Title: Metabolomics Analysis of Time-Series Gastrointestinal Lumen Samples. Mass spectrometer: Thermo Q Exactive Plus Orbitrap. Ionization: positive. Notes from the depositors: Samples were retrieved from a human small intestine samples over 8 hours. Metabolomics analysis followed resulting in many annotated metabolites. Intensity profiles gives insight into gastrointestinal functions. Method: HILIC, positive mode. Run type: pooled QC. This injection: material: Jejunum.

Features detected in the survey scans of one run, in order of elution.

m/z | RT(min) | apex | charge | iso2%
192.1250 | 5.24 | 9.9e5 | - | -
508.3766 | 5.24 | 8.4e5 | 1 | 6
136.0761 | 5.24 | 6.7e5 | - | -
282.1555 | 5.24 | 3.8e5 | - | -
214.0711 | 5.24 | 2.7e5 | - | -
132.1023 | 5.25 | 6.7e5 | - | -
214.1495 | 5.25 | 5.9e5 | - | -
129.1026 | 5.25 | 3.3e5 | - | -
115.0756 | 5.25 | 2.3e5 | - | -
144.9825 | 5.26 | 2.0e6 | - | -
103.9558 | 5.26 | 3.3e5 | - | -
165.0915 | 5.27 | 3.3e5 | - | -
124.0760 | 5.28 | 2.3e6 | - | -
204.1027 | 5.28 | 3.0e5 | - | -
117.0853 | 5.28 | 1.3e6 | - | -
144.9825 | 5.29 | 2.3e6 | 1 | -
86.0966 | 5.29 | 1.7e6 | 1 | -
473.3078 | 5.29 | 3.8e5 | 1 | -
92.0371 | 5.31 | 2.5e5 | - | -
104.1243 | 5.32 | 3.6e5 | - | -
717.5921 | 5.32 | 1.1e6 | 1 | 11
255.1134 | 5.32 | 2.6e5 | - | -
60.0447 | 5.33 | 1.2e6 | - | -
392.2553 | 5.33 | 7.6e5 | 1 | -
112.0509 | 5.33 | 5.3e5 | - | -
545.3633 | 5.33 | 4.7e5 | 1 | -
315.2651 | 5.33 | 4.6e5 | - | -
258.1093 | 5.33 | 4.0e5 | - | -
180.1023 | 5.33 | 3.2e5 | - | -
114.1607 | 5.33 | 3.0e5 | - | -
247.1663 | 5.35 | 7.8e5 | - | -
112.1575 | 5.35 | 7.5e5 | - | -
103.8147 | 5.35 | 4.8e5 | - | -
104.4009 | 5.35 | 4.4e5 | - | -
402.2861 | 5.35 | 2.7e5 | - | -
148.1143 | 5.35 | 2.5e5 | - | -
461.3748 | 5.35 | 4.7e5 | - | -
162.1128 | 5.35 | 3.0e5 | - | -
78.0422 | 5.35 | 2.8e5 | - | -
529.2954 | 5.36 | 4.7e5 | - | -
